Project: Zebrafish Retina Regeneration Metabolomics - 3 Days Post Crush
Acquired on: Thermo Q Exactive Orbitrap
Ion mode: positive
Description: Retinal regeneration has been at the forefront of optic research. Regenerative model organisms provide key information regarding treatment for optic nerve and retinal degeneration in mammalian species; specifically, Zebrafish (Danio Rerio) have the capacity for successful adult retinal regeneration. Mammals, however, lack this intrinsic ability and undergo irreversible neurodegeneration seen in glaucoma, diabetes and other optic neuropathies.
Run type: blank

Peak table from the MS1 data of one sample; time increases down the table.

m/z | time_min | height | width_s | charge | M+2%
108.074 | 7.85 | 2.6e4 | 10 | - | -
187.096 | 7.85 | 2.5e4 | 10 | - | -
196.997 | 7.86 | 6.0e4 | 168 | - | -
365.105 | 7.86 | 5.7e4 | 37 | - | -
69.070 | 7.86 | 4.3e4 | 476 | - | -
199.096 | 7.86 | 3.7e4 | 8 | - | -
97.065 | 7.86 | 3.3e4 | 31 | - | -
235.205 | 7.86 | 3.2e4 | 57 | - | -
140.107 | 7.86 | 3.2e4 | 10 | - | -
174.988 | 7.86 | 3.0e4 | 14 | - | -
211.940 | 7.86 | 2.4e4 | 13 | - | -
196.951 | 7.88 | 5.7e4 | 17 | - | -
115.088 | 7.88 | 4.0e4 | 24 | - | -
278.953 | 7.88 | 3.3e4 | 8 | - | -
137.096 | 7.88 | 2.7e4 | 12 | - | -
125.112 | 7.90 | 4.6e4 | 23 | - | -
172.956 | 7.90 | 4.3e4 | 37 | - | -
234.906 | 7.90 | 3.7e4 | 16 | - | -
191.127 | 7.90 | 3.1e4 | 43 | - | -
178.992 | 7.90 | 2.9e4 | 8 | - | -
223.961 | 7.92 | 6.2e4 | 35 | - | -
227.126 | 7.92 | 3.3e4 | 13 | - | -
123.044 | 7.92 | 2.8e4 | 14 | - | -
166.107 | 7.92 | 2.7e4 | 9 | - | -
232.917 | 7.93 | 3.5e4 | 14 | - | -
316.953 | 7.93 | 3.3e4 | 16 | - | -
130.056 | 7.95 | 4.2e4 | 53 | - | -
143.154 | 7.95 | 3.2e4 | 18 | - | -
85.102 | 7.95 | 3.0e4 | 38 | - | -
226.951 | 7.97 | 4.8e4 | 24 | - | -
160.097 | 7.97 | 3.5e4 | 31 | - | -
413.266 | 7.97 | 2.9e4 | 9 | - | -
136.076 | 7.97 | 2.7e4 | 14 | - | -
318.909 | 7.97 | 2.7e4 | 13 | - | -
250.922 | 7.98 | 7.1e4 | 28 | - | -
164.930 | 7.98 | 6.8e4 | 35 | - | -
98.072 | 7.98 | 3.2e4 | 61 | - | -
308.279 | 7.98 | 3.1e4 | 21 | - | -
236.112 | 7.98 | 2.5e4 | 7 | - | -
135.099 | 8.00 | 3.4e4 | 18 | - | -
139.123 | 8.00 | 2.8e4 | 23 | - | -
110.060 | 8.00 | 2.7e4 | 7 | - | -
403.305 | 8.02 | 2.8e4 | 10 | - | -
236.172 | 8.02 | 2.6e4 | 18 | - | -
227.164 | 8.04 | 3.3e4 | 47 | - | -
136.931 | 8.04 | 2.9e4 | 9 | - | -
198.989 | 8.05 | 3.5e4 | 8 | - | -
218.934 | 8.05 | 2.9e4 | 9 | - | -
177.957 | 8.07 | 7.3e4 | 91 | - | -
218.984 | 8.07 | 6.8e4 | 91 | - | -
222.005 | 8.07 | 5.2e4 | 24 | - | -
299.947 | 8.07 | 5.1e4 | 23 | - | -
292.284 | 8.07 | 3.6e4 | 140 | - | -
326.958 | 8.07 | 3.4e4 | 21 | - | -
288.930 | 8.07 | 3.3e4 | 17 | - | -
276.931 | 8.07 | 3.1e4 | 22 | - | -
150.076 | 8.07 | 3.0e4 | 14 | - | -
315.891 | 8.07 | 2.6e4 | 4 | - | -
98.512 | 8.09 | 3.0e4 | 6 | - | -
308.243 | 8.09 | 2.8e4 | 15 | - | -
324.951 | 8.11 | 7.9e4 | 10 | - | -
241.049 | 8.11 | 7.5e4 | 14 | - | -
378.923 | 8.11 | 7.4e4 | 16 | - | -
244.905 | 8.11 | 7.4e4 | 75 | - | -
328.946 | 8.11 | 6.5e4 | 20 | - | -
195.968 | 8.11 | 5.1e4 | 66 | - | -
142.976 | 8.11 | 3.7e4 | 13 | - | -
80.050 | 8.11 | 3.0e4 | 8 | - | -
85.102 | 8.11 | 2.7e4 | 4 | - | -
301.985 | 8.12 | 7.1e4 | 12 | - | -
325.001 | 8.12 | 5.8e4 | 15 | - | -
386.922 | 8.12 | 4.4e4 | 7 | - | -
218.033 | 8.12 | 4.3e4 | 13 | - | -
278.969 | 8.12 | 4.1e4 | 9 | - | -
274.974 | 8.12 | 3.0e4 | 4 | - | -
201.123 | 8.12 | 2.7e4 | 9 | - | -
351.962 | 8.14 | 4.3e4 | 9 | - | -
200.059 | 8.14 | 4.0e4 | 27 | - | -
546.487 | 8.14 | 3.0e4 | 6 | - | -
148.112 | 8.14 | 2.7e4 | 8 | - | -
176.023 | 8.16 | 7.9e4 | 27 | - | -
390.917 | 8.16 | 6.2e4 | 22 | - | -
102.969 | 8.16 | 5.0e4 | 37 | - | -
426.884 | 8.16 | 4.6e4 | 22 | - | -
162.005 | 8.16 | 3.9e4 | 26 | - | -
552.846 | 8.16 | 3.7e4 | 13 | - | -
372.906 | 8.18 | 7.9e4 | 21 | - | -
490.875 | 8.18 | 4.6e4 | 25 | - | -
114.055 | 8.18 | 3.2e4 | 43 | - | -
184.003 | 8.18 | 3.1e4 | 9 | - | -
88.040 | 8.18 | 3.1e4 | 21 | - | -
154.122 | 8.18 | 3.0e4 | 7 | - | -
149.953 | 8.18 | 2.5e4 | 9 | - | -
186.007 | 8.19 | 7.4e4 | 27 | - | -
337.946 | 8.19 | 6.6e4 | 41 | - | -
102.034 | 8.19 | 6.2e4 | 24 | - | -
186.044 | 8.19 | 6.1e4 | 24 | - | -
88.024 | 8.19 | 5.4e4 | 21 | - | -
227.033 | 8.19 | 4.5e4 | 40 | - | -
80.989 | 8.19 | 3.7e4 | 23 | - | -
167.016 | 8.19 | 3.2e4 | 12 | - | -
142.086 | 8.19 | 3.0e4 | 9 | - | -
163.123 | 8.19 | 2.9e4 | 7 | - | -
264.954 | 8.21 | 8.1e4 | 29 | - | -
180.159 | 8.21 | 3.1e4 | 5 | - | -
218.910 | 8.21 | 2.7e4 | 7 | - | -
256.947 | 8.21 | 2.7e4 | 12 | - | -
90.055 | 8.21 | 2.6e4 | 16 | - | -
127.990 | 8.23 | 3.7e4 | 20 | - | -
137.115 | 8.23 | 3.1e4 | 14 | - | -
172.096 | 8.23 | 3.1e4 | 10 | - | -
219.113 | 8.23 | 2.8e4 | 34 | - | -
362.885 | 8.25 | 7.7e4 | 15 | - | -
476.860 | 8.25 | 6.0e4 | 27 | - | -
125.989 | 8.25 | 5.2e4 | 6 | - | -
88.953 | 8.25 | 3.9e4 | 27 | - | -
112.979 | 8.25 | 3.5e4 | 10 | - | -
502.864 | 8.25 | 3.5e4 | 10 | - | -
440.893 | 8.25 | 3.4e4 | 15 | - | -
315.941 | 8.25 | 3.3e4 | 12 | - | -
199.096 | 8.25 | 3.0e4 | 8 | - | -
344.875 | 8.26 | 7.8e4 | 15 | - | -
412.868 | 8.26 | 4.8e4 | 19 | - | -
488.848 | 8.26 | 4.7e4 | 13 | - | -
169.009 | 8.26 | 4.1e4 | 20 | - | -
147.989 | 8.26 | 3.7e4 | 21 | - | -
195.101 | 8.26 | 3.5e4 | 59 | - | -
288.224 | 8.26 | 3.3e4 | 9 | - | -
250.938 | 8.28 | 7.3e4 | 24 | - | -
111.039 | 8.28 | 4.9e4 | 24 | - | -
399.917 | 8.28 | 4.6e4 | 18 | - | -
426.877 | 8.28 | 4.1e4 | 14 | - | -
126.983 | 8.28 | 3.2e4 | 8 | - | -
81.018 | 8.28 | 2.7e4 | 13 | - | -
79.018 | 8.30 | 7.1e4 | 24 | - | -
323.931 | 8.30 | 7.1e4 | 30 | - | -
462.843 | 8.30 | 5.7e4 | 18 | - | -
538.830 | 8.30 | 4.3e4 | 16 | - | -
292.925 | 8.30 | 4.0e4 | 69 | - | -
385.901 | 8.30 | 3.5e4 | 10 | - | -
151.123 | 8.30 | 3.4e4 | 17 | - | -
424.845 | 8.30 | 3.2e4 | 27 | - | -
140.961 | 8.30 | 2.6e4 | 15 | - | -
376.901 | 8.32 | 8.1e4 | 19 | - | -
114.094 | 8.32 | 5.8e4 | 12 | - | -
125.989 | 8.32 | 5.5e4 | 26 | - | -
274.914 | 8.32 | 5.5e4 | 57 | - | -
161.969 | 8.32 | 2.8e4 | 13 | - | -
288.930 | 8.32 | 2.7e4 | 10 | - | -
168.010 | 8.33 | 3.9e4 | 22 | - | -
145.000 | 8.35 | 5.9e4 | 25 | - | -
214.004 | 8.35 | 4.9e4 | 9 | - | -
129.981 | 8.35 | 4.7e4 | 27 | - | -
209.042 | 8.37 | 6.3e4 | 32 | - | -
145.097 | 8.37 | 6.2e4 | 9 | - | -
237.184 | 8.37 | 3.4e4 | 104 | - | -
174.112 | 8.37 | 2.8e4 | 10 | - | -
183.988 | 8.39 | 5.1e4 | 17 | - | -
115.088 | 8.39 | 3.7e4 | 25 | - | -
308.242 | 8.39 | 3.5e4 | 13 | - | -
85.102 | 8.39 | 2.9e4 | 27 | - | -
252.188 | 8.39 | 2.9e4 | 8 | - | -
110.071 | 8.40 | 3.6e4 | 16 | - | -
392.873 | 8.40 | 3.4e4 | 15 | - | -
137.106 | 8.42 | 4.1e4 | 303 | - | -
142.976 | 8.42 | 3.8e4 | 41 | - | -
154.977 | 8.42 | 3.2e4 | 20 | - | -
171.989 | 8.44 | 3.5e4 | 19 | - | -
183.993 | 8.44 | 3.0e4 | 13 | - | -
150.091 | 8.44 | 2.7e4 | 10 | - | -
198.004 | 8.46 | 7.5e4 | 14 | - | -
299.947 | 8.46 | 4.6e4 | 20 | - | -
181.158 | 8.46 | 3.4e4 | 13 | - | -
154.122 | 8.46 | 3.2e4 | 54 | - | -
108.045 | 8.47 | 2.9e4 | 7 | - | -
137.096 | 8.49 | 2.9e4 | 7 | - | -
142.961 | 8.49 | 2.8e4 | 9 | - | -
99.044 | 8.49 | 2.8e4 | 9 | - | -
222.005 | 8.51 | 3.6e4 | 13 | - | -
326.958 | 8.53 | 4.2e4 | 29 | - | -
111.092 | 8.53 | 2.9e4 | 8 | - | -
136.076 | 8.54 | 3.5e4 | 9 | - | -
219.047 | 8.54 | 3.4e4 | 27 | - | -
182.902 | 8.56 | 3.3e4 | 16 | - | -
187.096 | 8.56 | 2.8e4 | 9 | - | -
121.101 | 8.56 | 2.7e4 | 15 | - | -
115.088 | 8.58 | 4.1e4 | 19 | - | -
217.112 | 8.58 | 3.3e4 | 14 | - | -
142.961 | 8.58 | 3.0e4 | 5 | - | -
177.980 | 8.58 | 2.9e4 | 22 | - | -
142.035 | 8.60 | 3.6e4 | 23 | - | -
350.326 | 8.60 | 3.2e4 | 9 | - | -
104.071 | 8.60 | 3.2e4 | 10 | - | -
108.074 | 8.60 | 3.1e4 | 25 | - | -
303.942 | 8.60 | 3.0e4 | 17 | - | -
432.895 | 8.60 | 2.7e4 | 9 | - | -
177.159 | 8.61 | 4.0e4 | 20 | - | -
238.027 | 8.61 | 4.0e4 | 73 | - | -
94.066 | 8.63 | 3.6e4 | 77 | - | -
81.045 | 8.63 | 2.7e4 | 7 | - | -
236.172 | 8.63 | 2.4e4 | 8 | - | -
187.126 | 8.67 | 2.7e4 | 10 | - | -
183.988 | 8.68 | 6.0e4 | 12 | - | -
111.055 | 8.68 | 3.5e4 | 50 | - | -
191.127 | 8.68 | 2.7e4 | 8 | - | -
214.004 | 8.70 | 5.8e4 | 20 | - | -
252.188 | 8.70 | 3.3e4 | 69 | - | -
226.158 | 8.70 | 2.9e4 | 10 | - | -
403.305 | 8.70 | 2.7e4 | 27 | - | -
115.088 | 8.74 | 3.8e4 | 7 | - | -
130.055 | 8.74 | 3.1e4 | 6 | - | -
219.113 | 8.74 | 2.6e4 | 22 | - | -
89.079 | 8.74 | 2.4e4 | 9 | - | -
129.029 | 8.75 | 2.9e4 | 8 | - | -
242.284 | 8.75 | 2.5e4 | 9 | - | -
145.954 | 8.77 | 3.6e4 | 50 | - | -
85.076 | 8.77 | 3.1e4 | 20 | - | -
151.131 | 8.77 | 3.1e4 | 16 | - | -
174.992 | 8.77 | 2.4e4 | 7 | - | -
162.058 | 8.77 | 2.4e4 | 16 | - | -
304.284 | 8.79 | 3.1e4 | 7 | - | -
240.963 | 8.79 | 2.7e4 | 8 | - | -
198.003 | 8.81 | 6.5e4 | 6 | - | -
236.172 | 8.81 | 3.2e4 | 31 | - | -
110.071 | 8.81 | 3.1e4 | 23 | - | -
186.043 | 8.81 | 2.6e4 | 8 | - | -
312.942 | 8.82 | 7.0e4 | 151 | - | -
161.969 | 8.82 | 3.7e4 | 27 | - | -
339.903 | 8.82 | 3.6e4 | 144 | - | -
348.859 | 8.82 | 3.4e4 | 15 | - | -
81.018 | 8.82 | 3.1e4 | 13 | - | -
199.975 | 8.82 | 2.7e4 | 15 | - | -
259.928 | 8.82 | 2.5e4 | 8 | - | -
338.235 | 8.82 | 2.3e4 | 7 | - | -
140.961 | 8.84 | 3.6e4 | 32 | - | -
219.047 | 8.84 | 3.4e4 | 24 | - | -
137.096 | 8.84 | 3.2e4 | 10 | - | -
280.906 | 8.84 | 2.9e4 | 14 | - | -
161.107 | 8.84 | 2.8e4 | 16 | - | -
202.143 | 8.84 | 2.8e4 | 27 | - | -
136.076 | 8.84 | 2.8e4 | 10 | - | -
139.988 | 8.84 | 2.5e4 | 12 | - | -
156.102 | 8.84 | 2.4e4 | 6 | - | -
114.055 | 8.86 | 3.7e4 | 149 | - | -
315.891 | 8.86 | 3.0e4 | 31 | - | -
328.915 | 8.86 | 2.5e4 | 6 | - | -
289.927 | 8.87 | 6.1e4 | 66 | - | -
158.117 | 8.87 | 4.2e4 | 102 | - | -
140.107 | 8.87 | 2.5e4 | 17 | - | -
147.162 | 8.87 | 2.5e4 | 6 | - | -
174.112 | 8.89 | 2.9e4 | 45 | - | -
180.159 | 8.91 | 2.8e4 | 19 | - | -
150.091 | 8.91 | 2.7e4 | 5 | - | -
253.216 | 8.91 | 2.6e4 | 5 | - | -
228.195 | 8.91 | 2.5e4 | 8 | - | -
115.088 | 8.93 | 3.1e4 | 5 | - | -
191.127 | 8.93 | 3.1e4 | 23 | - | -
350.326 | 8.93 | 3.0e4 | 16 | - | -
183.993 | 8.93 | 2.8e4 | 22 | - | -
237.225 | 8.93 | 2.7e4 | 9 | - | -
129.054 | 8.93 | 2.5e4 | 22 | - | -
111.092 | 8.93 | 2.5e4 | 9 | - | -
114.948 | 8.94 | 4.5e4 | 124 | - | -
264.938 | 8.94 | 3.7e4 | 49 | - | -
88.040 | 8.94 | 3.4e4 | 45 | - | -
210.133 | 8.94 | 2.9e4 | 24 | - | -
135.099 | 8.96 | 3.0e4 | 25 | - | -
172.977 | 8.96 | 3.0e4 | 25 | - | -
85.102 | 8.96 | 3.0e4 | 49 | - | -
157.170 | 8.96 | 2.8e4 | 10 | - | -
283.262 | 8.96 | 2.5e4 | 7 | - | -
180.978 | 9.00 | 3.6e4 | 12 | - | -
104.992 | 9.00 | 2.7e4 | 7 | - | -
182.935 | 9.01 | 7.2e4 | 158 | - | -
132.958 | 9.01 | 3.3e4 | 31 | - | -
214.988 | 9.03 | 3.6e4 | 135 | - | -
142.035 | 9.03 | 3.4e4 | 15 | - | -
378.923 | 9.03 | 3.0e4 | 14 | - | -
316.888 | 9.03 | 2.3e4 | 7 | - | -
376.305 | 9.03 | 2.2e4 | 6 | - | -
221.138 | 9.05 | 3.1e4 | 22 | - | -
287.970 | 9.05 | 2.4e4 | 12 | - | -
171.076 | 9.07 | 4.9e4 | 220 | - | -
204.918 | 9.07 | 4.2e4 | 178 | - | -
115.088 | 9.07 | 3.6e4 | 7 | - | -
81.018 | 9.07 | 3.6e4 | 41 | - | -
81.045 | 9.07 | 2.9e4 | 6 | - | -
174.988 | 9.07 | 2.9e4 | 6 | - | -
219.113 | 9.07 | 2.8e4 | 8 | - | -
129.110 | 9.07 | 2.1e4 | 6 | - | -
171.989 | 9.08 | 3.7e4 | 77 | - | -
403.305 | 9.08 | 2.6e4 | 6 | - | -
301.904 | 9.10 | 3.8e4 | 73 | - | -
108.045 | 9.10 | 3.1e4 | 10 | - | -
251.200 | 9.10 | 2.6e4 | 7 | - | -
326.958 | 9.12 | 3.2e4 | 16 | - | -
99.044 | 9.14 | 3.3e4 | 26 | - | -
136.106 | 9.14 | 2.9e4 | 26 | - | -
187.126 | 9.14 | 2.6e4 | 4 | - | -
240.963 | 9.15 | 2.9e4 | 16 | - | -
413.265 | 9.15 | 2.8e4 | 19 | - | -
283.263 | 9.15 | 2.4e4 | 5 | - | -
80.050 | 9.17 | 2.8e4 | 14 | - | -
85.065 | 9.17 | 2.5e4 | 7 | - | -
151.131 | 9.19 | 3.5e4 | 28 | - | -
145.133 | 9.19 | 2.9e4 | 10 | - | -
166.107 | 9.19 | 2.7e4 | 7 | - | -
187.096 | 9.19 | 2.4e4 | 6 | - | -
163.123 | 9.19 | 2.3e4 | 6 | - | -
157.170 | 9.21 | 2.7e4 | 8 | - | -
338.235 | 9.21 | 2.7e4 | 25 | - | -
226.900 | 9.21 | 2.3e4 | 15 | - | -
121.028 | 9.22 | 3.0e4 | 13 | - | -
308.243 | 9.22 | 2.6e4 | 7 | - | -
201.123 | 9.22 | 2.5e4 | 10 | - | -
235.205 | 9.24 | 3.3e4 | 38 | - | -
286.889 | 9.24 | 3.0e4 | 6 | - | -
254.183 | 9.24 | 2.9e4 | 9 | - | -
228.196 | 9.24 | 2.7e4 | 6 | - | -
125.032 | 9.24 | 2.4e4 | 8 | - | -
259.928 | 9.26 | 4.6e4 | 30 | - | -
199.975 | 9.26 | 3.6e4 | 22 | - | -
290.886 | 9.28 | 3.8e4 | 101 | - | -
161.969 | 9.28 | 3.7e4 | 79 | - | -
236.912 | 9.28 | 3.0e4 | 31 | - | -
129.029 | 9.28 | 2.7e4 | 17 | - | -
123.044 | 9.28 | 2.6e4 | 16 | - | -
193.930 | 9.29 | 4.7e4 | 176 | - | -
130.056 | 9.29 | 3.4e4 | 51 | - | -
206.055 | 9.31 | 2.5e4 | 6 | - | -
81.045 | 9.31 | 2.4e4 | 7 | - | -
110.009 | 9.33 | 2.6e4 | 9 | - | -
131.930 | 9.33 | 2.4e4 | 13 | - | -
198.003 | 9.35 | 6.5e4 | 6 | - | -
136.076 | 9.35 | 3.2e4 | 22 | - | -
111.055 | 9.35 | 3.2e4 | 10 | - | -
150.076 | 9.35 | 2.7e4 | 12 | - | -
139.988 | 9.35 | 2.7e4 | 26 | - | -
174.992 | 9.35 | 2.6e4 | 7 | - | -
305.899 | 9.36 | 3.9e4 | 101 | - | -
143.070 | 9.36 | 3.2e4 | 32 | - | -
181.988 | 9.36 | 2.9e4 | 19 | - | -
214.004 | 9.38 | 6.1e4 | 68 | - | -
199.094 | 9.38 | 4.2e4 | 197 | - | -
229.674 | 9.38 | 3.7e4 | 22 | - | -
141.127 | 9.38 | 3.0e4 | 35 | - | -
210.133 | 9.38 | 2.9e4 | 17 | - | -
202.143 | 9.38 | 2.8e4 | 7 | - | -
200.974 | 9.38 | 2.5e4 | 18 | - | -
287.888 | 9.40 | 7.6e4 | 151 | - | -
234.956 | 9.40 | 4.2e4 | 171 | - | -
115.088 | 9.40 | 3.8e4 | 19 | - | -
354.876 | 9.40 | 3.3e4 | 13 | - | -
179.063 | 9.40 | 2.9e4 | 30 | - | -
308.242 | 9.40 | 2.4e4 | 6 | - | -
174.196 | 9.42 | 4.1e4 | 55 | - | -
180.159 | 9.42 | 2.7e4 | 24 | - | -
132.958 | 9.42 | 2.7e4 | 20 | - | -
140.107 | 9.42 | 2.6e4 | 6 | - | -
328.915 | 9.43 | 2.9e4 | 23 | - | -
242.872 | 9.43 | 2.8e4 | 21 | - | -
221.138 | 9.43 | 2.5e4 | 8 | - | -
187.096 | 9.45 | 3.1e4 | 16 | - | -
403.305 | 9.45 | 2.8e4 | 29 | - | -
110.060 | 9.47 | 2.6e4 | 22 | - | -
223.961 | 9.49 | 5.0e4 | 95 | - | -
149.953 | 9.49 | 4.1e4 | 130 | - | -
253.216 | 9.49 | 3.4e4 | 18 | - | -
226.159 | 9.49 | 3.2e4 | 65 | - | -
129.102 | 9.49 | 2.9e4 | 22 | - | -
142.086 | 9.49 | 2.8e4 | 7 | - | -
250.922 | 9.50 | 8.0e4 | 141 | - | -
144.102 | 9.50 | 3.4e4 | 22 | - | -
174.112 | 9.50 | 3.0e4 | 10 | - | -
316.887 | 9.50 | 2.9e4 | 24 | - | -
219.047 | 9.50 | 2.8e4 | 35 | - | -
413.266 | 9.50 | 2.6e4 | 6 | - | -
160.177 | 9.52 | 3.1e4 | 22 | - | -
201.123 | 9.52 | 3.0e4 | 12 | - | -
148.112 | 9.52 | 2.6e4 | 8 | - | -
126.128 | 9.54 | 7.6e4 | 44 | - | -
228.195 | 9.54 | 3.2e4 | 10 | - | -
283.224 | 9.54 | 3.2e4 | 9 | - | -
399.250 | 9.54 | 3.1e4 | 13 | - | -
191.127 | 9.54 | 3.0e4 | 90 | - | -
161.178 | 9.56 | 5.1e4 | 51 | - | -
193.107 | 9.56 | 3.4e4 | 26 | - | -
142.035 | 9.56 | 3.0e4 | 19 | - | -
202.143 | 9.56 | 2.3e4 | 6 | - | -
143.154 | 9.57 | 8.1e4 | 38 | - | -
129.054 | 9.57 | 3.2e4 | 28 | - | -
198.004 | 9.59 | 7.5e4 | 15 | - | -
288.224 | 9.59 | 3.7e4 | 187 | - | -
190.979 | 9.59 | 3.3e4 | 85 | - | -
262.945 | 9.59 | 2.6e4 | 9 | - | -
195.968 | 9.61 | 3.1e4 | 24 | - | -
350.326 | 9.61 | 2.9e4 | 21 | - | -
137.096 | 9.61 | 2.8e4 | 41 | - | -
226.900 | 9.61 | 2.4e4 | 15 | - | -
380.880 | 9.63 | 5.5e4 | 149 | - | -
